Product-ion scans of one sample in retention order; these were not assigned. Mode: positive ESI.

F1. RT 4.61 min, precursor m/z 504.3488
```text
354.254:100
322.226:54
472.312:36
408.249:23
355.266:23
135.048:20
251.092:20
293.168:18
421.828:18
504.350:17
162.109:17
393.240:17
432.949:17
107.082:16
137.059:16
240.104:16
244.144:16
342.897:16
355.396:16
410.879:16
161.047:15
262.900:15
263.109:15
324.243:15
428.072:15
437.171:15
229.169:15
354.312:15
384.227:15
277.162:15
459.113:15
356.267:14
357.154:14
411.799:14
454.307:14
187.115:14
```

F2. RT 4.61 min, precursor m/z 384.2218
```text
205.131:100
352.193:95
217.074:89
231.088:72
165.096:52
284.128:44
173.087:42
337.182:40
313.202:39
242.082:38
371.675:38
240.115:37
282.107:37
224.117:35
133.053:35
153.021:35
213.083:35
205.154:34
210.912:34
305.116:34
354.208:34
216.206:33
221.861:33
254.109:33
255.094:33
311.157:33
366.227:33
189.087:32
297.221:32
315.133:32
329.826:32
125.128:31
256.106:31
277.904:31
338.215:31
298.132:30
```

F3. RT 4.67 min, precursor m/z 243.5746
```text
140.146:100
171.103:33
226.176:32
194.961:26
115.958:26
121.065:25
187.810:25
168.822:25
199.121:25
128.970:24
215.127:24
98.132:23
122.109:23
163.087:23
194.905:23
132.040:22
181.185:22
213.941:22
183.164:21
233.051:21
114.107:21
177.103:21
188.152:21
163.150:20
206.945:20
226.034:20
222.936:20
99.010:19
190.158:19
226.124:19
241.175:19
130.092:19
158.932:19
125.023:19
192.968:19
197.093:19
```

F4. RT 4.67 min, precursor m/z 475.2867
```text
346.237:100
314.210:74
130.050:41
328.224:30
460.231:29
358.148:28
312.197:26
255.880:26
443.259:25
111.047:24
459.260:24
408.265:23
379.183:23
433.272:22
354.140:21
276.084:21
322.230:21
322.901:21
366.212:21
402.211:21
285.047:20
336.985:20
371.176:20
409.267:20
147.085:20
191.026:20
311.087:20
455.274:20
291.114:19
308.191:19
354.170:19
389.244:19
278.120:18
312.123:18
335.139:18
457.375:18
```

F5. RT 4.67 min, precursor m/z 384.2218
```text
217.074:100
231.090:83
352.187:62
384.221:56
353.197:42
282.114:36
178.123:33
205.132:31
167.068:21
254.887:21
292.021:21
297.121:21
248.152:21
158.060:20
163.104:20
256.122:20
123.044:20
324.192:20
286.116:19
382.189:19
242.082:19
140.147:19
274.860:19
121.100:18
355.197:18
109.097:18
166.095:18
243.148:18
283.158:18
200.082:17
234.079:17
256.144:17
341.262:17
354.178:17
364.173:17
219.133:17
```

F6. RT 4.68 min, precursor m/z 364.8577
```text
140.146:100
181.005:62
141.143:61
253.231:51
55.952:49
199.115:49
290.116:46
314.211:46
121.023:42
133.069:42
360.022:42
175.117:41
303.845:40
329.190:40
346.911:40
105.071:38
259.192:38
282.024:38
181.083:37
330.221:37
186.107:36
200.105:36
230.200:36
133.094:35
292.174:35
307.150:35
334.232:35
130.074:34
198.077:34
240.141:34
275.164:34
363.178:34
158.095:33
283.205:33
332.211:33
362.254:33
```

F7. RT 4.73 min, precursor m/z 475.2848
```text
475.283:100
346.240:97
328.227:65
347.245:64
413.902:45
278.027:44
298.148:44
268.212:43
473.411:42
130.052:41
182.091:41
200.229:41
247.052:41
315.215:40
440.294:40
354.882:39
426.225:39
137.098:38
173.129:38
414.259:38
441.234:38
275.091:37
278.130:37
294.004:37
314.216:37
355.178:37
406.256:37
441.280:37
238.134:36
242.114:36
333.163:36
347.111:36
390.246:36
293.131:36
325.144:36
364.245:36
```

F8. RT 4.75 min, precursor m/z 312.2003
```text
159.068:100
130.065:19
295.197:19
160.071:18
312.200:16
131.073:16
226.120:15
210.101:15
230.117:15
229.075:14
177.955:12
310.112:12
196.117:11
292.862:10
260.103:10
143.030:10
119.082:9
147.015:9
216.900:9
295.128:9
132.081:9
286.935:9
185.120:9
227.143:9
301.049:9
306.875:9
218.118:9
294.189:9
182.989:9
184.087:9
229.109:9
274.059:9
257.902:9
107.088:8
129.032:8
158.055:8
```

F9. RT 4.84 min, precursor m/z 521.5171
```text
451.489:100
442.489:98
507.541:67
424.506:59
498.982:53
167.094:50
456.817:50
469.325:50
424.981:49
472.217:48
516.506:48
433.480:47
223.129:45
378.258:45
330.101:44
382.793:42
458.256:42
480.494:42
312.201:41
382.197:41
386.818:41
395.476:41
264.128:40
337.954:40
354.886:40
360.211:40
423.895:40
473.182:40
107.967:39
133.087:39
317.158:39
427.344:39
150.980:38
177.109:38
277.162:38
294.134:38
```

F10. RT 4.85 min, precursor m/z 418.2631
```text
187.097:100
286.194:73
386.232:68
360.250:61
286.147:60
318.183:60
359.890:52
400.244:49
101.058:46
235.131:45
252.134:45
389.237:44
119.084:43
222.087:43
402.184:43
190.087:42
284.164:42
149.079:41
248.133:41
251.112:41
354.203:41
216.065:40
343.845:40
168.148:39
172.886:39
177.085:39
296.100:39
300.904:39
247.037:38
254.157:38
284.876:38
307.168:38
315.137:38
352.225:38
386.286:38
175.144:37
```

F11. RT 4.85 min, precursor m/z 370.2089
```text
217.073:100
214.920:36
303.041:32
124.072:29
352.187:28
282.121:27
215.089:27
245.160:26
232.920:24
173.009:23
188.070:23
227.149:22
242.072:22
250.120:22
294.940:21
261.083:21
353.886:21
244.142:20
324.868:20
190.952:19
204.903:19
218.069:19
229.935:19
268.138:19
167.125:19
189.076:19
200.108:19
226.939:19
248.070:19
259.173:19
271.092:19
157.079:18
171.093:18
249.121:18
300.203:18
326.214:18
```

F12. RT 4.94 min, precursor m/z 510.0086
```text
447.241:100
456.250:83
445.710:81
441.083:80
130.049:76
505.834:72
386.227:71
364.861:69
465.154:68
490.706:67
450.319:65
477.282:65
477.169:64
296.079:63
352.124:63
378.358:63
462.223:63
475.285:63
493.185:63
503.241:63
392.132:61
199.062:60
324.190:60
469.823:60
507.262:60
508.265:60
204.092:59
477.231:59
482.212:59
506.281:59
507.796:59
473.125:57
493.246:57
363.073:56
429.989:56
495.134:56
```

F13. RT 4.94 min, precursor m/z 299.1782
```text
255.178:100
140.084:72
244.135:62
266.186:54
202.069:47
114.103:46
207.140:45
248.945:45
277.185:44
211.908:43
254.872:43
86.019:43
126.026:43
184.014:43
132.090:42
185.125:42
255.196:42
121.101:41
195.150:41
255.100:41
153.118:40
267.785:40
188.097:39
274.920:39
286.151:39
160.066:38
201.015:38
123.121:37
136.117:37
178.127:37
209.150:37
216.124:37
280.175:37
147.104:37
180.112:37
214.920:37
```

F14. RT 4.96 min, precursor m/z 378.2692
```text
228.175:100
230.191:79
162.129:64
174.128:64
225.122:45
159.101:43
160.112:43
96.048:34
170.032:34
152.085:33
150.098:32
204.114:30
203.149:29
266.198:29
135.077:28
203.030:28
270.119:28
106.067:27
145.103:27
146.104:27
192.068:27
227.986:27
109.103:27
210.141:27
218.136:27
257.145:27
324.143:27
175.075:26
274.118:26
358.242:26
86.121:25
132.077:25
161.113:25
174.084:25
134.063:25
177.162:25
```

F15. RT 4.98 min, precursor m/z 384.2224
```text
217.074:100
352.194:54
231.089:41
284.128:36
324.201:27
283.120:24
256.098:22
282.110:20
190.089:19
326.208:18
232.092:17
188.070:17
228.170:16
366.208:15
303.905:14
354.208:14
179.082:13
306.234:13
155.973:12
173.085:12
195.064:12
206.081:12
224.118:12
115.036:12
158.095:12
189.083:12
353.201:12
158.995:12
203.099:12
205.131:11
232.134:11
118.124:11
159.063:11
181.102:11
233.102:11
249.059:11
```

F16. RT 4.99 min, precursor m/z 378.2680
```text
109.103:100
230.191:90
228.174:76
158.103:60
160.116:59
180.067:59
141.075:49
150.095:49
191.147:47
183.121:47
346.244:47
248.061:44
94.066:44
134.057:43
186.137:43
198.074:43
213.132:43
107.071:42
123.045:42
95.088:41
152.068:41
295.193:41
161.116:38
231.110:38
159.080:37
174.093:37
178.091:37
184.125:37
154.070:36
206.080:36
206.127:36
344.190:36
259.160:36
273.203:36
312.210:36
317.186:36
```

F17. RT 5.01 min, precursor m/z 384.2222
```text
217.074:100
352.192:50
231.086:36
324.193:27
366.208:25
282.110:23
284.130:19
326.206:16
158.057:15
219.086:15
218.078:15
188.066:14
268.097:14
249.056:13
232.094:12
300.117:12
353.200:12
354.212:11
228.138:10
199.121:10
283.862:10
166.033:9
270.110:9
141.944:9
191.054:9
210.133:9
224.104:9
254.115:9
139.068:9
253.150:9
319.217:9
325.198:9
141.053:8
165.075:8
166.100:8
230.152:8
```

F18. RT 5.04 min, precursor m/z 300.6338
```text
190.084:100
255.135:100
164.085:98
174.144:98
199.093:95
213.127:95
185.139:93
266.189:92
196.094:90
147.090:89
187.146:89
292.174:89
253.142:87
107.086:84
243.102:82
244.120:80
97.071:79
103.036:79
226.126:79
245.990:77
113.068:75
148.084:75
204.174:75
279.050:75
141.063:74
173.066:74
159.078:72
164.963:72
182.097:72
197.118:72
198.139:72
298.141:72
95.087:69
140.145:69
110.972:66
183.100:66
```

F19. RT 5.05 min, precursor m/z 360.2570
```text
328.225:100
298.217:43
228.135:42
193.111:33
296.201:29
184.081:26
185.128:26
262.144:24
132.081:23
161.082:23
158.059:22
105.071:20
194.121:20
286.187:20
212.112:19
329.227:18
123.015:18
344.220:18
351.098:16
199.132:16
260.164:16
104.053:16
107.091:15
227.138:15
137.063:14
263.110:14
109.099:14
151.084:14
162.097:14
157.091:14
207.085:14
233.069:14
282.181:13
145.105:13
180.096:13
204.097:13
```

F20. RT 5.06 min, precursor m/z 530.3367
```text
236.149:100
512.321:72
530.344:68
513.317:59
372.093:54
244.170:46
280.932:46
468.311:44
369.989:42
188.072:41
437.205:41
164.095:41
159.113:40
303.159:40
356.883:40
528.440:40
415.836:39
465.245:39
412.300:38
294.151:37
320.997:37
338.159:37
354.009:37
162.102:36
194.059:36
339.240:36
366.151:36
449.272:36
489.015:36
510.374:36
435.243:35
158.153:34
328.844:34
451.295:34
497.555:34
313.130:33
```

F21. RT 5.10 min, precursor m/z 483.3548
```text
158.081:100
337.250:96
412.288:88
229.156:76
231.177:73
209.135:72
418.210:67
227.143:61
467.252:61
319.243:56
145.104:51
171.126:47
323.943:47
209.017:46
358.257:46
241.194:45
161.135:44
317.137:44
366.121:44
198.138:43
326.203:43
430.296:43
248.942:42
256.171:42
341.204:42
267.169:42
283.172:42
464.215:42
121.113:41
298.839:41
310.175:41
418.271:41
419.236:41
449.280:41
230.176:40
300.148:40
```

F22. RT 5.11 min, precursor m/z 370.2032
```text
217.075:100
218.076:20
352.192:19
123.156:15
188.075:15
310.186:15
250.049:14
131.070:14
240.101:14
138.138:13
201.080:13
266.114:13
108.079:12
185.123:12
347.204:12
127.072:12
148.079:12
180.064:12
137.880:12
168.957:12
189.078:12
190.051:12
242.085:12
265.177:12
337.139:12
159.000:11
347.071:11
98.061:11
109.029:11
129.052:11
159.063:11
214.080:11
180.895:11
244.130:11
282.158:11
338.202:11
```

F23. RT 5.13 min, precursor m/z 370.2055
```text
217.074:100
370.202:35
352.184:27
222.894:24
192.115:20
266.075:18
199.076:17
215.095:17
324.195:16
127.036:15
196.110:15
238.122:15
143.084:15
152.997:15
162.049:15
100.114:14
152.975:14
184.957:14
243.081:14
250.922:14
256.151:14
260.100:14
109.062:14
158.061:14
190.057:13
354.897:13
145.086:13
324.233:13
171.113:13
179.106:13
191.103:13
196.956:13
172.112:12
184.046:12
242.116:12
280.205:12
```

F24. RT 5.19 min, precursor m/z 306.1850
```text
140.084:100
135.076:26
242.147:26
111.100:24
284.103:23
111.125:23
199.112:23
218.109:22
187.152:21
189.137:21
221.088:21
198.007:20
199.070:20
147.085:20
155.092:20
159.068:20
213.132:20
224.105:20
212.139:19
219.106:19
184.076:18
190.087:18
205.119:18
232.116:18
266.140:18
131.992:18
170.055:18
182.088:18
205.137:18
228.094:18
249.106:18
121.104:17
243.033:17
```

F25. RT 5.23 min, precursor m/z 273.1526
```text
231.149:100
133.096:98
115.967:95
149.144:95
173.121:95
190.133:90
214.101:90
196.110:87
239.106:85
269.930:85
153.086:84
235.124:82
176.080:79
271.226:77
109.099:75
167.076:75
244.132:75
113.988:74
133.115:72
169.014:72
183.030:72
230.246:72
149.059:70
```

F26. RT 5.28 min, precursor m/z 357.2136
```text
328.225:100
256.132:57
257.134:44
159.068:27
328.196:23
355.185:20
270.201:20
296.194:20
327.182:19
215.111:17
279.163:17
340.080:17
145.103:16
330.249:16
162.097:16
98.073:15
123.079:15
109.099:15
273.075:15
240.181:14
243.949:14
158.060:14
198.125:14
203.071:14
281.125:14
193.114:14
212.000:14
230.995:14
238.149:14
130.069:13
155.091:13
167.040:13
245.076:13
289.151:13
99.081:13
199.076:13
```

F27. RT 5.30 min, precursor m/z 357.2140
```text
256.133:100
192.101:38
300.162:35
159.066:32
161.085:28
123.116:27
298.168:25
355.178:25
178.056:24
343.218:24
195.097:23
240.094:23
221.047:22
249.099:22
210.124:22
270.186:22
294.014:22
327.707:22
110.103:21
130.061:21
213.167:21
308.180:21
125.061:21
159.113:21
182.107:21
224.108:21
253.159:21
284.143:21
319.363:21
147.044:20
233.111:20
258.142:20
263.058:20
270.155:20
326.208:20
341.196:20
```

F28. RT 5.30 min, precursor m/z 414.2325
```text
247.083:100
352.196:68
180.064:55
133.064:48
384.209:42
382.202:41
237.093:41
183.116:38
354.200:37
248.086:36
280.078:36
119.088:32
296.202:31
293.189:30
165.075:30
257.097:30
249.088:29
109.103:29
382.138:29
198.139:28
217.096:28
317.179:28
189.089:28
218.212:28
291.109:28
372.024:28
385.204:28
158.822:27
250.865:27
259.123:27
262.126:27
171.040:26
239.127:26
294.998:26
353.137:26
189.064:26
```

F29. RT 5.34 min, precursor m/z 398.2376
```text
231.091:100
366.206:69
398.234:60
338.216:43
382.200:39
367.211:37
298.142:35
368.221:35
282.144:32
263.076:31
296.126:31
158.063:30
174.073:30
247.082:30
314.136:29
256.102:28
369.173:28
232.092:22
383.194:21
165.067:20
178.111:20
297.137:18
216.092:18
154.077:17
257.091:17
288.972:17
123.101:17
150.086:17
210.089:17
318.240:17
338.174:17
264.160:17
329.127:17
113.062:16
273.101:16
353.206:16
```

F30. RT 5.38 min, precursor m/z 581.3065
```text
212.104:100
249.134:33
505.278:30
477.284:27
553.286:27
431.183:22
250.185:22
364.869:22
203.118:20
495.582:20
318.091:19
453.217:19
266.188:19
322.980:19
354.155:19
506.291:19
579.347:18
187.080:17
409.223:17
165.093:17
466.349:17
509.309:17
427.138:17
353.169:16
444.304:16
309.124:16
313.169:16
519.252:16
577.339:16
152.080:16
213.107:16
249.159:16
455.275:16
256.100:15
285.201:15
560.868:15
```

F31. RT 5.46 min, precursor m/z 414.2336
```text
247.085:100
352.190:82
147.116:36
242.075:34
296.199:32
396.215:32
261.100:31
353.194:28
382.198:28
228.910:27
385.205:27
185.078:25
119.093:25
412.241:25
187.098:24
410.939:23
256.110:23
282.117:23
291.970:23
296.127:23
327.149:23
179.005:21
292.913:21
352.027:21
389.189:21
206.124:21
334.180:21
184.119:21
250.124:21
370.306:21
118.016:20
150.968:20
265.053:20
331.393:20
172.099:19
270.064:19
```

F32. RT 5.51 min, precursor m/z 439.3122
```text
114.103:100
437.198:45
312.187:35
392.189:34
363.258:29
362.254:26
425.209:23
419.225:21
403.861:20
409.208:20
408.287:19
230.111:18
212.125:18
274.095:18
326.206:18
364.177:18
130.049:18
115.104:16
341.123:16
146.061:16
210.984:16
275.154:16
366.238:15
390.252:15
395.228:15
91.056:15
110.083:15
289.092:15
421.815:15
246.105:14
262.139:14
267.151:14
295.172:14
289.855:14
303.117:14
208.068:14
```

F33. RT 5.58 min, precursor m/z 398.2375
```text
231.090:100
366.207:48
298.145:23
232.093:20
338.214:18
297.137:15
367.211:14
158.058:13
245.104:12
368.222:12
296.127:10
340.229:8
268.135:7
314.145:7
233.102:7
203.099:7
256.099:6
257.100:6
359.894:6
263.077:6
204.101:5
205.127:5
305.075:5
270.110:5
254.122:5
224.105:5
294.223:4
374.167:4
396.259:4
264.273:4
283.151:4
364.192:4
173.087:4
160.147:4
203.032:4
206.130:4
```

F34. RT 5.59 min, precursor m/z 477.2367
```text
152.072:100
401.228:66
446.245:59
296.195:49
380.184:48
320.203:46
433.257:45
377.120:43
176.125:42
266.197:41
203.086:39
260.125:39
295.177:39
108.042:39
217.090:39
255.129:39
265.105:39
149.083:38
346.237:38
254.154:37
402.171:37
154.933:36
332.147:36
400.180:36
458.233:36
208.077:35
217.986:35
244.099:35
317.145:35
378.211:35
402.230:35
123.083:35
161.077:35
293.186:35
450.159:35
475.268:35
```

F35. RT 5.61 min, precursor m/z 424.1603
```text
225.125:100
130.057:66
231.123:49
268.212:46
296.195:46
408.215:46
366.209:44
364.268:44
278.167:42
396.159:40
392.275:37
362.266:37
279.143:35
119.089:34
296.264:34
149.078:33
311.189:32
205.125:32
147.037:31
150.094:31
258.965:31
314.068:31
374.243:31
198.131:30
218.147:30
310.143:30
179.008:30
279.097:30
363.257:30
409.227:30
133.030:29
169.967:29
170.099:29
219.107:29
237.094:29
249.162:29
```

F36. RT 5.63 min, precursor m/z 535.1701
```text
339.138:100
433.079:84
406.120:82
407.193:81
130.050:71
442.242:66
353.146:62
237.988:60
422.226:58
435.073:57
265.188:50
393.218:49
304.037:49
224.101:47
356.218:47
501.130:47
340.152:46
182.096:45
375.095:44
474.259:44
404.123:44
504.166:43
306.032:42
374.093:42
436.066:41
236.979:38
326.151:38
352.121:38
121.109:35
347.171:34
372.093:34
440.336:34
533.200:34
505.128:33
339.071:32
394.227:32
```

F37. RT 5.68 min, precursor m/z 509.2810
```text
326.211:100
135.042:77
345.149:70
507.319:68
324.864:67
205.011:56
188.078:55
257.187:54
296.172:52
494.218:52
189.056:51
207.082:51
249.118:51
420.945:51
226.124:50
316.131:49
449.285:49
490.072:49
263.113:48
283.198:48
294.184:48
372.147:48
384.110:48
392.195:48
436.011:48
485.294:48
214.060:47
187.075:46
222.861:46
462.274:46
180.173:45
230.113:45
256.135:45
339.137:45
439.271:45
121.102:43
```

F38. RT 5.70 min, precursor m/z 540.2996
```text
262.255:100
395.480:68
263.256:49
537.316:49
133.092:48
388.177:40
337.176:38
87.922:36
198.103:33
215.063:32
120.024:32
424.132:32
433.127:31
441.121:31
524.349:31
183.194:30
211.085:30
538.371:30
175.144:29
323.158:29
264.272:28
498.503:28
348.202:27
218.009:27
234.082:27
131.051:26
179.104:26
375.256:26
396.136:26
186.107:26
368.161:26
520.380:26
533.306:26
355.191:25
374.223:25
164.156:25
```

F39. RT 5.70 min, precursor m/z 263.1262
```text
131.002:100
261.131:71
261.245:61
217.048:46
164.973:34
143.046:33
145.031:33
215.093:33
110.012:32
207.045:32
99.998:32
199.121:31
153.108:31
247.118:31
197.014:29
224.096:29
160.989:28
245.045:28
249.043:28
109.066:28
162.137:28
185.030:28
151.004:27
255.069:27
138.023:26
180.946:26
190.098:26
233.038:26
226.919:25
145.098:25
152.985:25
159.028:25
```

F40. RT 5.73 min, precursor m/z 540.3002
```text
262.254:100
435.186:61
264.260:53
135.111:52
150.967:47
462.178:47
368.963:47
179.176:46
346.285:45
507.953:45
263.129:44
330.973:44
425.072:44
453.190:44
443.157:43
481.232:43
417.294:42
382.014:41
426.209:41
109.095:41
376.331:41
395.980:41
404.493:41
297.149:40
341.053:40
442.481:40
395.485:39
458.141:39
483.214:39
494.320:39
246.233:38
298.141:38
347.112:38
408.181:38
429.141:38
293.184:37
```

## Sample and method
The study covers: Acropora, Porites
MS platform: maXis
Setting: Starbuck island
Extract: 70% methanol
Transect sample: E
Method: maXis qTOF positive mode
Material: coral or algae tissue disc
Project: Southern Line Islands Coral Interactions metabolome
